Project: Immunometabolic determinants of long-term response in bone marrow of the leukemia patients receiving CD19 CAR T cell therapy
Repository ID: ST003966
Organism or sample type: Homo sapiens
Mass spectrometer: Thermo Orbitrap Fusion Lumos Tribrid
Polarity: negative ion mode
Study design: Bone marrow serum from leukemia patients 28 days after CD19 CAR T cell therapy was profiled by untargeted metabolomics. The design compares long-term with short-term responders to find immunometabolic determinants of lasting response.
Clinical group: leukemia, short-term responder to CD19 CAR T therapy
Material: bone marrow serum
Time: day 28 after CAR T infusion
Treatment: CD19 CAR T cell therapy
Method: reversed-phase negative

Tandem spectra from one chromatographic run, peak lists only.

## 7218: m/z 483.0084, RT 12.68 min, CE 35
peak 68.9953 / 13, peak 92.9952 / 20, peak 108.9901 / 18, peak 112.9849 / 15, peak 146.9868 / 22, peak 154.9919 / 15, peak 170.9868 / 20, peak 182.9867 / 18, peak 186.9978 / 14, peak 192.9886 / 16, peak 194.9867 / 13, peak 204.9885 / 23, peak 210.9980 / 19, peak 214.9926 / 16, peak 216.9886 / 30, peak 220.9834 / 14, peak 222.9982 / 14, peak 228.9886 / 21, peak 240.9886 / 15, peak 243.0040 / 14, peak 244.9831 / 19, peak 252.9885 / 40, peak 264.9890 / 15, peak 266.9853 / 24, peak 268.9830 / 23, peak 272.9946 / 33, peak 279.0040 / 31, peak 288.9892 / 17, peak 290.9853 / 100, peak 293.0011 / 14, peak 299.0107 / 24, peak 310.9917 / 19, peak 318.9798 / 92, peak 319.0165 / 15, peak 338.9861 / 71, peak 358.9922 / 39

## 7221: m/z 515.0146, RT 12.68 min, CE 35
peak 68.9953 / 21, peak 92.9952 / 32, peak 94.9944 / 20, peak 108.9900 / 21, peak 112.9849 / 28, peak 146.9869 / 24, peak 154.9917 / 19, peak 170.9865 / 28, peak 186.9982 / 19, peak 204.9890 / 23, peak 210.9984 / 18, peak 214.9925 / 18, peak 216.9883 / 23, peak 220.9832 / 21, peak 228.9885 / 28, peak 231.0044 / 19, peak 248.9946 / 19, peak 252.9891 / 24, peak 256.9838 / 21, peak 264.9884 / 44, peak 270.9977 / 18, peak 278.9854 / 30, peak 284.9945 / 41, peak 290.9862 / 19, peak 291.0043 / 28, peak 300.9894 / 20, peak 302.9854 / 94, peak 305.0012 / 32, peak 311.0107 / 28, peak 322.9916 / 53, peak 330.9799 / 100, peak 331.0168 / 19, peak 342.9977 / 19, peak 350.9860 / 87, peak 370.9919 / 43, peak 390.9986 / 38

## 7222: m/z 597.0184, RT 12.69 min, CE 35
peak 108.9903 / 21, peak 112.9849 / 38, peak 146.9868 / 33, peak 170.9867 / 28, peak 216.9882 / 33, peak 226.9930 / 21, peak 228.9885 / 23, peak 240.9889 / 24, peak 252.9886 / 24, peak 264.9891 / 23, peak 272.9948 / 22, peak 276.9889 / 29, peak 284.9952 / 27, peak 290.9856 / 33, peak 302.9861 / 25, peak 305.0022 / 22, peak 312.9894 / 21, peak 314.9848 / 27, peak 317.0011 / 27, peak 318.9804 / 22, peak 326.9853 / 90, peak 332.9948 / 39, peak 340.9818 / 25, peak 342.9804 / 27, peak 346.9911 / 36, peak 353.0006 / 49, peak 364.9816 / 100, peak 366.9975 / 21, peak 373.0065 / 40, peak 384.9876 / 26, peak 392.9764 / 87, peak 393.0132 / 23, peak 412.9826 / 49, peak 413.0193 / 27, peak 432.9893 / 47, peak 452.9957 / 25

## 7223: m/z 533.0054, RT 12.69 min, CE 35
peak 92.9952 / 20, peak 94.9944 / 18, peak 108.9901 / 17, peak 112.9849 / 27, peak 146.9869 / 22, peak 182.9866 / 20, peak 204.9885 / 25, peak 214.9927 / 16, peak 216.9884 / 26, peak 220.9834 / 19, peak 228.9886 / 29, peak 231.0044 / 16, peak 240.9892 / 24, peak 248.9948 / 23, peak 252.9886 / 29, peak 260.9950 / 23, peak 266.9851 / 32, peak 272.9951 / 28, peak 276.9890 / 19, peak 278.9849 / 21, peak 281.0014 / 21, peak 288.9883 / 16, peak 290.9856 / 30, peak 302.9850 / 100, peak 308.9948 / 46, peak 318.9801 / 29, peak 322.9913 / 43, peak 329.0008 / 58, peak 340.9819 / 80, peak 342.9988 / 16, peak 349.0067 / 48, peak 360.9883 / 17, peak 368.9763 / 81, peak 369.0126 / 28, peak 388.9829 / 42, peak 408.9895 / 25

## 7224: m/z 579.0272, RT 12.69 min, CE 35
peak 92.9953 / 23, peak 108.9899 / 27, peak 112.9850 / 44, peak 170.9865 / 35, peak 178.9925 / 22, peak 182.9868 / 26, peak 214.9931 / 21, peak 216.9887 / 21, peak 222.9986 / 27, peak 240.9888 / 22, peak 244.9832 / 24, peak 246.9986 / 22, peak 252.9892 / 23, peak 266.9865 / 24, peak 276.9896 / 23, peak 288.9887 / 33, peak 290.9850 / 28, peak 296.9951 / 24, peak 302.9855 / 38, peak 308.9944 / 49, peak 318.9798 / 27, peak 322.9926 / 25, peak 326.9853 / 79, peak 329.0005 / 48, peak 330.9803 / 22, peak 335.0106 / 24, peak 340.9815 / 27, peak 346.9914 / 62, peak 354.9795 / 65, peak 355.0173 / 23, peak 366.9969 / 32, peak 368.9769 / 22, peak 374.9859 / 100, peak 394.9919 / 96, peak 414.9988 / 42, peak 435.0058 / 30

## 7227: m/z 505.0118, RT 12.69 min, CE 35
peak 68.9953 / 7, peak 92.9952 / 7, peak 108.9901 / 8, peak 112.9850 / 9, peak 128.9963 / 5, peak 130.9918 / 6, peak 146.9868 / 9, peak 170.9868 / 7, peak 180.9895 / 6, peak 192.9890 / 7, peak 198.9979 / 8, peak 202.9921 / 6, peak 204.9886 / 7, peak 216.9889 / 8, peak 219.0042 / 6, peak 228.9896 / 5, peak 236.9951 / 6, peak 242.9855 / 7, peak 248.9957 / 6, peak 252.9901 / 5, peak 257.0022 / 6, peak 264.9891 / 7, peak 266.9855 / 7, peak 268.9837 / 6, peak 288.9893 / 6, peak 290.9854 / 23, peak 292.9836 / 9, peak 296.9956 / 5, peak 310.9922 / 7, peak 312.9900 / 6, peak 316.9827 / 6, peak 340.9821 / 100, peak 360.9883 / 39, peak 376.9836 / 6, peak 380.9943 / 26, peak 401.0009 / 8

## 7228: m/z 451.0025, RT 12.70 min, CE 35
peak 68.9953 / 16, peak 92.9952 / 28, peak 108.9900 / 16, peak 112.9849 / 22, peak 128.9962 / 17, peak 146.9868 / 23, peak 154.9918 / 26, peak 166.9919 / 19, peak 170.9866 / 19, peak 178.9922 / 16, peak 182.9868 / 18, peak 186.9980 / 21, peak 190.9920 / 17, peak 192.9885 / 23, peak 204.9887 / 33, peak 210.9981 / 16, peak 214.9924 / 17, peak 216.9887 / 17, peak 228.9886 / 23, peak 232.9834 / 19, peak 240.9884 / 72, peak 246.9980 / 28, peak 254.9856 / 19, peak 260.9945 / 26, peak 264.9888 / 16, peak 266.9858 / 20, peak 267.0038 / 29, peak 278.9848 / 60, peak 287.0103 / 21, peak 298.9915 / 26, peak 306.9799 / 100, peak 307.0163 / 19, peak 326.9861 / 49, peak 346.9916 / 24, peak 350.9854 / 17, peak 390.9791 / 21

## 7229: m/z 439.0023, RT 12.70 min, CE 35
peak 68.9953 / 39, peak 92.9952 / 51, peak 108.9901 / 32, peak 112.9849 / 29, peak 116.9952 / 28, peak 120.9900 / 38, peak 128.9959 / 29, peak 130.9919 / 22, peak 142.9918 / 35, peak 146.9868 / 52, peak 152.9961 / 48, peak 154.9919 / 53, peak 158.9868 / 27, peak 161.0022 / 24, peak 170.9867 / 67, peak 173.0024 / 35, peak 178.9923 / 53, peak 180.9886 / 47, peak 186.9982 / 23, peak 190.9926 / 36, peak 192.9886 / 45, peak 198.9980 / 33, peak 202.9924 / 29, peak 204.9885 / 38, peak 216.9884 / 49, peak 222.9983 / 25, peak 228.9886 / 76, peak 244.9834 / 26, peak 248.9944 / 39, peak 254.9857 / 23, peak 264.9888 / 30, peak 266.9851 / 100, peak 290.9859 / 23, peak 294.9802 / 56, peak 314.9861 / 54, peak 378.9780 / 28

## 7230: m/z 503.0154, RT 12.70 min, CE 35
peak 92.9952 / 37, peak 108.9900 / 29, peak 112.9849 / 41, peak 142.9917 / 23, peak 146.9867 / 33, peak 152.9961 / 31, peak 154.9917 / 33, peak 158.9866 / 26, peak 166.9925 / 24, peak 170.9867 / 42, peak 173.0021 / 31, peak 190.9928 / 26, peak 192.9887 / 28, peak 198.9980 / 29, peak 204.9885 / 39, peak 210.9983 / 36, peak 216.9886 / 39, peak 222.9983 / 24, peak 228.9890 / 35, peak 236.9951 / 26, peak 240.9887 / 28, peak 246.9987 / 23, peak 248.9952 / 23, peak 252.9887 / 31, peak 254.9856 / 27, peak 266.9855 / 29, peak 268.9832 / 29, peak 272.9947 / 34, peak 290.9850 / 100, peak 293.0013 / 27, peak 310.9920 / 28, peak 318.9799 / 88, peak 338.9863 / 78, peak 358.9922 / 36, peak 378.9778 / 31, peak 378.9989 / 27

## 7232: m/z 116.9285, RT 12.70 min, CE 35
peak 66.9985 / 2, peak 73.0290 / 5, peak 99.9252 / 100, peak 100.9253 / 7, peak 116.9279 / 63

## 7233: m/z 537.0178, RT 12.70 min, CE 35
peak 68.9954 / 7, peak 92.9952 / 9, peak 108.9901 / 9, peak 112.9849 / 13, peak 146.9870 / 9, peak 170.9868 / 7, peak 180.9899 / 9, peak 192.9887 / 8, peak 204.9889 / 11, peak 210.9987 / 7, peak 216.9891 / 8, peak 220.9842 / 7, peak 228.9891 / 10, peak 242.9862 / 7, peak 248.9954 / 11, peak 250.9925 / 6, peak 252.9899 / 9, peak 254.9858 / 12, peak 266.9856 / 12, peak 269.0020 / 10, peak 272.9955 / 7, peak 276.9891 / 7, peak 286.9923 / 6, peak 288.9909 / 7, peak 289.0087 / 6, peak 296.9962 / 6, peak 302.9856 / 21, peak 304.9828 / 7, peak 316.9828 / 9, peak 322.9925 / 14, peak 324.9897 / 9, peak 350.9865 / 7, peak 352.9823 / 100, peak 372.9885 / 60, peak 392.9951 / 33, peak 413.0012 / 14

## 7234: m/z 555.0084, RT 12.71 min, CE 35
peak 68.9953 / 11, peak 92.9952 / 10, peak 94.9945 / 11, peak 108.9900 / 12, peak 112.9849 / 20, peak 146.9869 / 13, peak 154.9919 / 9, peak 170.9870 / 11, peak 182.9868 / 10, peak 186.9981 / 9, peak 204.9890 / 10, peak 216.9886 / 12, peak 232.9841 / 9, peak 240.9896 / 9, peak 248.9954 / 10, peak 252.9893 / 10, peak 260.9966 / 10, peak 266.9854 / 17, peak 279.0042 / 10, peak 286.9926 / 9, peak 290.9857 / 11, peak 302.9862 / 13, peak 304.9840 / 10, peak 306.9987 / 12, peak 314.9848 / 11, peak 326.9854 / 11, peak 327.0063 / 9, peak 330.9986 / 13, peak 340.9818 / 43, peak 342.9793 / 11, peak 351.0057 / 13, peak 360.9873 / 12, peak 390.9784 / 100, peak 410.9853 / 30, peak 430.9916 / 16, peak 450.9975 / 9

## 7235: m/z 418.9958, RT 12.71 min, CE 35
peak 68.9953 / 32, peak 92.9952 / 35, peak 94.9942 / 17, peak 108.9902 / 16, peak 112.9849 / 24, peak 116.9951 / 27, peak 128.9965 / 14, peak 132.9899 / 20, peak 144.9908 / 19, peak 146.9869 / 17, peak 152.9961 / 17, peak 154.9917 / 31, peak 166.9916 / 22, peak 170.9867 / 28, peak 178.9918 / 41, peak 182.9866 / 22, peak 186.9979 / 17, peak 192.9880 / 23, peak 202.9921 / 17, peak 204.9886 / 21, peak 214.9919 / 26, peak 216.9883 / 40, peak 228.9883 / 93, peak 234.9980 / 38, peak 242.9850 / 17, peak 244.9833 / 20, peak 248.9953 / 19, peak 255.0038 / 42, peak 266.9847 / 100, peak 275.0102 / 19, peak 290.9850 / 26, peak 294.9799 / 74, peak 294.9981 / 15, peak 314.9858 / 36, peak 338.9858 / 21, peak 378.9781 / 21

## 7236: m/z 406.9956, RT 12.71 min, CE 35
peak 68.9953 / 34, peak 92.9952 / 87, peak 108.9900 / 17, peak 112.9849 / 27, peak 116.9952 / 26, peak 120.9900 / 31, peak 128.9960 / 23, peak 130.9919 / 56, peak 140.9955 / 23, peak 142.9918 / 36, peak 146.9868 / 34, peak 154.9918 / 32, peak 158.9867 / 48, peak 161.0022 / 23, peak 162.9983 / 36, peak 166.9918 / 31, peak 170.9866 / 63, peak 178.9928 / 85, peak 180.9889 / 27, peak 186.9980 / 24, peak 190.9926 / 48, peak 192.9888 / 18, peak 202.9926 / 17, peak 204.9886 / 37, peak 216.9883 / 100, peak 218.9864 / 18, peak 232.9835 / 24, peak 236.9952 / 25, peak 238.9929 / 16, peak 240.9895 / 16, peak 252.9888 / 17, peak 254.9854 / 27, peak 282.9798 / 49, peak 326.9850 / 21, peak 339.1985 / 38, peak 366.9790 / 18

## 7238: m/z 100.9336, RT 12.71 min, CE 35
peak 41.0029 / 1, peak 57.0342 / 2, peak 83.9304 / 63, peak 100.9330 / 100

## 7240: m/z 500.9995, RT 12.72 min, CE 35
peak 68.9953 / 15, peak 92.9952 / 16, peak 108.9900 / 12, peak 112.9849 / 21, peak 128.9962 / 12, peak 146.9868 / 19, peak 154.9918 / 13, peak 170.9868 / 16, peak 190.9924 / 11, peak 192.9884 / 19, peak 204.9886 / 17, peak 210.9983 / 13, peak 216.9887 / 20, peak 224.9956 / 13, peak 228.9888 / 20, peak 232.9835 / 11, peak 240.9885 / 31, peak 248.9946 / 15, peak 254.9859 / 13, peak 260.9950 / 15, peak 264.9889 / 12, peak 269.0010 / 12, peak 276.9881 / 20, peak 278.9851 / 14, peak 290.9852 / 100, peak 296.9949 / 53, peak 306.9803 / 20, peak 310.9914 / 25, peak 314.9862 / 12, peak 317.0013 / 41, peak 328.9819 / 39, peak 337.0070 / 31, peak 356.9765 / 44, peak 357.0139 / 16, peak 376.9827 / 28, peak 396.9883 / 12

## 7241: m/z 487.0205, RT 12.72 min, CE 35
peak 68.9953 / 19, peak 92.9952 / 22, peak 108.9900 / 16, peak 112.9849 / 19, peak 116.9952 / 17, peak 130.9919 / 12, peak 146.9869 / 20, peak 154.9919 / 17, peak 166.9923 / 13, peak 170.9868 / 16, peak 180.9892 / 12, peak 186.9983 / 12, peak 192.9887 / 22, peak 202.9926 / 13, peak 204.9886 / 27, peak 216.9883 / 20, peak 224.9958 / 13, peak 228.9892 / 13, peak 236.9950 / 13, peak 242.9853 / 17, peak 252.9888 / 17, peak 254.9856 / 16, peak 266.9850 / 51, peak 268.9833 / 12, peak 272.9947 / 16, peak 274.9926 / 19, peak 278.9856 / 17, peak 290.9857 / 19, peak 298.9923 / 12, peak 302.9854 / 97, peak 314.9854 / 16, peak 316.9819 / 44, peak 322.9915 / 100, peak 340.9821 / 13, peak 342.9978 / 48, peak 363.0038 / 34

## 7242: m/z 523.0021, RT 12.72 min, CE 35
peak 68.9954 / 14, peak 92.9952 / 16, peak 94.9945 / 16, peak 108.9900 / 20, peak 112.9849 / 23, peak 146.9866 / 16, peak 170.9872 / 12, peak 198.9981 / 14, peak 216.9887 / 21, peak 220.9836 / 12, peak 230.9872 / 13, peak 236.9949 / 20, peak 240.9894 / 16, peak 242.9860 / 16, peak 246.9985 / 15, peak 254.9854 / 19, peak 265.0082 / 12, peak 266.9857 / 17, peak 267.0044 / 13, peak 270.9984 / 13, peak 274.9926 / 16, peak 288.9901 / 13, peak 290.9868 / 15, peak 294.9994 / 20, peak 298.9930 / 14, peak 302.9854 / 19, peak 309.9834 / 21, peak 318.9985 / 16, peak 328.9824 / 31, peak 330.9799 / 21, peak 334.9936 / 12, peak 339.0056 / 14, peak 376.9816 / 13, peak 378.9787 / 100, peak 398.9850 / 32, peak 418.9919 / 17

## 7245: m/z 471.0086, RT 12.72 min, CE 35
peak 68.9953 / 35, peak 92.9952 / 68, peak 112.9849 / 49, peak 120.9899 / 34, peak 128.9960 / 33, peak 146.9869 / 52, peak 152.9962 / 31, peak 170.9867 / 51, peak 178.9926 / 57, peak 180.9891 / 31, peak 182.9868 / 38, peak 186.9981 / 54, peak 190.9924 / 37, peak 192.9890 / 38, peak 202.9927 / 38, peak 204.9886 / 81, peak 210.9983 / 34, peak 214.9928 / 42, peak 216.9889 / 45, peak 228.9886 / 42, peak 234.9987 / 35, peak 236.9948 / 32, peak 240.9886 / 90, peak 242.9860 / 40, peak 248.9950 / 31, peak 254.9858 / 38, peak 256.9833 / 32, peak 260.9951 / 41, peak 262.9925 / 41, peak 266.9850 / 33, peak 278.9850 / 100, peak 281.0011 / 32, peak 302.9869 / 31, peak 306.9803 / 96, peak 326.9864 / 59, peak 346.9926 / 36

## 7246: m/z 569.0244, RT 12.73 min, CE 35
peak 92.9952 / 10, peak 108.9903 / 8, peak 112.9850 / 17, peak 146.9870 / 8, peak 170.9869 / 8, peak 198.9989 / 8, peak 204.9890 / 8, peak 216.9892 / 11, peak 248.9950 / 7, peak 254.9856 / 10, peak 260.9961 / 7, peak 262.9931 / 8, peak 266.9857 / 15, peak 278.9858 / 10, peak 281.0014 / 9, peak 283.2629 / 27, peak 288.9903 / 7, peak 290.9860 / 9, peak 292.9831 / 8, peak 298.9922 / 9, peak 308.9947 / 7, peak 314.9852 / 15, peak 316.9821 / 7, peak 328.9819 / 7, peak 334.9918 / 17, peak 336.9887 / 8, peak 340.9822 / 7, peak 352.9807 / 7, peak 354.9974 / 10, peak 364.9573 / 7, peak 364.9816 / 100, peak 378.9797 / 9, peak 384.9878 / 59, peak 404.9943 / 37, peak 425.0004 / 22, peak 445.0078 / 10

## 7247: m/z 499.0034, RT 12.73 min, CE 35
peak 92.9952 / 49, peak 108.9900 / 52, peak 112.9849 / 56, peak 116.9952 / 43, peak 128.9961 / 40, peak 146.9866 / 48, peak 152.9960 / 54, peak 170.9867 / 86, peak 178.9923 / 38, peak 182.9865 / 36, peak 190.9926 / 44, peak 192.9888 / 36, peak 202.9928 / 42, peak 214.9926 / 44, peak 216.9886 / 61, peak 220.9830 / 42, peak 222.9989 / 34, peak 232.9834 / 34, peak 238.9932 / 36, peak 240.9888 / 72, peak 244.9834 / 45, peak 246.9983 / 60, peak 256.9832 / 41, peak 264.9892 / 40, peak 268.9829 / 62, peak 274.9927 / 34, peak 278.9849 / 63, peak 288.9894 / 51, peak 290.9851 / 100, peak 294.9995 / 35, peak 306.9800 / 83, peak 310.9922 / 38, peak 314.9854 / 78, peak 328.9817 / 56, peak 334.9921 / 76, peak 354.9980 / 50

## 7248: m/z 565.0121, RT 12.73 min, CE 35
peak 92.9952 / 22, peak 108.9899 / 20, peak 112.9850 / 28, peak 146.9869 / 21, peak 170.9869 / 20, peak 182.9867 / 21, peak 214.9928 / 22, peak 216.9892 / 21, peak 240.9887 / 32, peak 248.9953 / 25, peak 252.9890 / 21, peak 264.9888 / 24, peak 266.9853 / 24, peak 272.9946 / 24, peak 278.9853 / 33, peak 281.0019 / 20, peak 284.9944 / 28, peak 300.9886 / 21, peak 302.9854 / 29, peak 304.9838 / 21, peak 314.9854 / 100, peak 320.9948 / 55, peak 322.9918 / 22, peak 330.9797 / 21, peak 334.9913 / 52, peak 341.0009 / 67, peak 350.9861 / 33, peak 352.9818 / 74, peak 354.9973 / 33, peak 361.0067 / 51, peak 372.9879 / 21, peak 380.9765 / 85, peak 381.0129 / 49, peak 400.9825 / 59, peak 420.9890 / 40, peak 440.9944 / 25

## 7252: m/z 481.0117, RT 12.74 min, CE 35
peak 68.9953 / 36, peak 92.9952 / 34, peak 108.9901 / 49, peak 112.9849 / 54, peak 146.9870 / 38, peak 152.9960 / 37, peak 170.9867 / 49, peak 178.9920 / 31, peak 182.9868 / 35, peak 194.9868 / 31, peak 202.9922 / 33, peak 204.9893 / 34, peak 216.9887 / 42, peak 222.9986 / 45, peak 226.9928 / 32, peak 228.9888 / 35, peak 240.9885 / 61, peak 252.9888 / 55, peak 255.2318 / 76, peak 256.2354 / 38, peak 260.9950 / 31, peak 264.9887 / 39, peak 266.9861 / 31, peak 268.9831 / 93, peak 272.9947 / 86, peak 276.9885 / 33, peak 283.2631 / 79, peak 288.9895 / 73, peak 290.9851 / 100, peak 293.0013 / 41, peak 296.9781 / 42, peak 296.9952 / 46, peak 316.9842 / 53, peak 317.0015 / 34, peak 336.9896 / 31, peak 356.9758 / 38

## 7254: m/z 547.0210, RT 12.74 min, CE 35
peak 68.9953 / 19, peak 92.9952 / 25, peak 108.9900 / 21, peak 112.9849 / 37, peak 146.9866 / 22, peak 154.9917 / 19, peak 164.9958 / 19, peak 182.9866 / 20, peak 204.9884 / 30, peak 216.9885 / 30, peak 228.9887 / 25, peak 231.0041 / 19, peak 240.9884 / 25, peak 252.9890 / 19, peak 260.9951 / 20, peak 264.9889 / 29, peak 276.9885 / 23, peak 278.9849 / 22, peak 284.9951 / 20, peak 290.9849 / 33, peak 296.9952 / 35, peak 303.0049 / 21, peak 306.9798 / 22, peak 312.9900 / 21, peak 314.9852 / 79, peak 317.0012 / 30, peak 323.0100 / 30, peak 332.9961 / 20, peak 334.9913 / 46, peak 342.9794 / 100, peak 343.0168 / 24, peak 356.9766 / 24, peak 362.9859 / 89, peak 382.9919 / 75, peak 402.9987 / 38, peak 423.0051 / 24

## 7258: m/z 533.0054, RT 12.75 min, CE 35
peak 68.9953 / 26, peak 92.9952 / 27, peak 112.9849 / 28, peak 146.9869 / 24, peak 154.9917 / 22, peak 170.9869 / 26, peak 186.9980 / 19, peak 192.9885 / 24, peak 204.9886 / 33, peak 216.9888 / 28, peak 222.9984 / 22, peak 228.9884 / 30, peak 240.9888 / 27, peak 248.9953 / 25, peak 252.9885 / 36, peak 260.9953 / 19, peak 264.9891 / 22, peak 266.9855 / 31, peak 272.9947 / 26, peak 276.9897 / 19, peak 278.9858 / 20, peak 281.0018 / 21, peak 288.9891 / 21, peak 290.9855 / 42, peak 302.9853 / 88, peak 308.9948 / 54, peak 310.9914 / 19, peak 318.9801 / 29, peak 322.9917 / 41, peak 329.0009 / 71, peak 340.9817 / 100, peak 349.0070 / 46, peak 368.9763 / 88, peak 369.0131 / 21, peak 388.9827 / 53, peak 408.9891 / 25

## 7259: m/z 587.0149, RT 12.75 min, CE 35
peak 68.9953 / 12, peak 92.9953 / 13, peak 94.9943 / 13, peak 108.9901 / 12, peak 112.9849 / 18, peak 170.9867 / 11, peak 204.9893 / 12, peak 216.9889 / 12, peak 219.0043 / 10, peak 228.9904 / 11, peak 232.9837 / 12, peak 236.9949 / 10, peak 240.9884 / 16, peak 246.9995 / 10, peak 248.9952 / 10, peak 264.9895 / 12, peak 266.9866 / 14, peak 278.9855 / 12, peak 282.9995 / 11, peak 286.9926 / 14, peak 289.0073 / 10, peak 292.9836 / 11, peak 298.9927 / 13, peak 302.9856 / 14, peak 314.9856 / 14, peak 326.9855 / 11, peak 333.9831 / 11, peak 336.9898 / 10, peak 339.0059 / 10, peak 352.9819 / 32, peak 354.9794 / 13, peak 372.9868 / 17, peak 402.9786 / 100, peak 422.9855 / 42, peak 442.9914 / 22, peak 462.9983 / 15

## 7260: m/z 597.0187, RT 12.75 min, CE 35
peak 68.9954 / 25, peak 108.9903 / 26, peak 112.9849 / 45, peak 146.9869 / 24, peak 170.9868 / 23, peak 216.9884 / 36, peak 220.9831 / 26, peak 228.9881 / 32, peak 240.9885 / 24, peak 244.9833 / 23, peak 248.9950 / 30, peak 252.9885 / 30, peak 264.9890 / 30, peak 266.9855 / 27, peak 272.9947 / 26, peak 284.9949 / 24, peak 290.9851 / 34, peak 296.9949 / 25, peak 302.9853 / 23, peak 314.9853 / 33, peak 326.9855 / 77, peak 329.0020 / 24, peak 332.9950 / 45, peak 334.9921 / 23, peak 342.9793 / 29, peak 346.9916 / 53, peak 353.0008 / 41, peak 362.9859 / 26, peak 364.9815 / 92, peak 366.9975 / 37, peak 373.0069 / 53, peak 384.9879 / 29, peak 392.9762 / 100, peak 412.9825 / 67, peak 432.9888 / 62, peak 452.9935 / 37

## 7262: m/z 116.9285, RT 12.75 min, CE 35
peak 66.9985 / 2, peak 73.0290 / 5, peak 99.9252 / 100, peak 100.9254 / 6, peak 116.9279 / 55

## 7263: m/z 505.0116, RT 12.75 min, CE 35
peak 68.9953 / 9, peak 92.9953 / 7, peak 112.9849 / 13, peak 128.9962 / 8, peak 146.9870 / 11, peak 154.9919 / 7, peak 170.9868 / 12, peak 192.9889 / 8, peak 198.9983 / 7, peak 204.9895 / 7, peak 216.9888 / 11, peak 219.0051 / 7, peak 220.9835 / 9, peak 224.9964 / 7, peak 236.9958 / 8, peak 240.9894 / 7, peak 246.9979 / 7, peak 248.9963 / 6, peak 252.9895 / 10, peak 257.0023 / 7, peak 260.9976 / 7, peak 264.9892 / 7, peak 266.9862 / 7, peak 272.9958 / 9, peak 281.0019 / 7, peak 288.9898 / 7, peak 290.9860 / 24, peak 292.9841 / 10, peak 296.9962 / 7, peak 310.9929 / 10, peak 318.9801 / 8, peak 330.9987 / 9, peak 340.9824 / 100, peak 360.9890 / 48, peak 376.9813 / 7, peak 380.9949 / 27

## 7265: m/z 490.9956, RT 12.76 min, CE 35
peak 68.9952 / 22, peak 92.9951 / 21, peak 94.9943 / 22, peak 108.9900 / 22, peak 112.9849 / 30, peak 128.9962 / 16, peak 130.9919 / 20, peak 146.9867 / 21, peak 154.9921 / 18, peak 166.9920 / 21, peak 170.9868 / 20, peak 182.9868 / 16, peak 186.9980 / 19, peak 190.9920 / 19, peak 192.9893 / 19, peak 204.9883 / 34, peak 216.9887 / 35, peak 220.9835 / 16, peak 242.9852 / 29, peak 246.9988 / 18, peak 250.9929 / 19, peak 258.9985 / 16, peak 262.9924 / 22, peak 266.9857 / 22, peak 278.9859 / 24, peak 282.9987 / 16, peak 290.9849 / 24, peak 302.9869 / 17, peak 306.9992 / 19, peak 314.9849 / 22, peak 316.9815 / 37, peak 324.9893 / 16, peak 327.0056 / 17, peak 364.9820 / 24, peak 366.9782 / 100, peak 386.9842 / 28
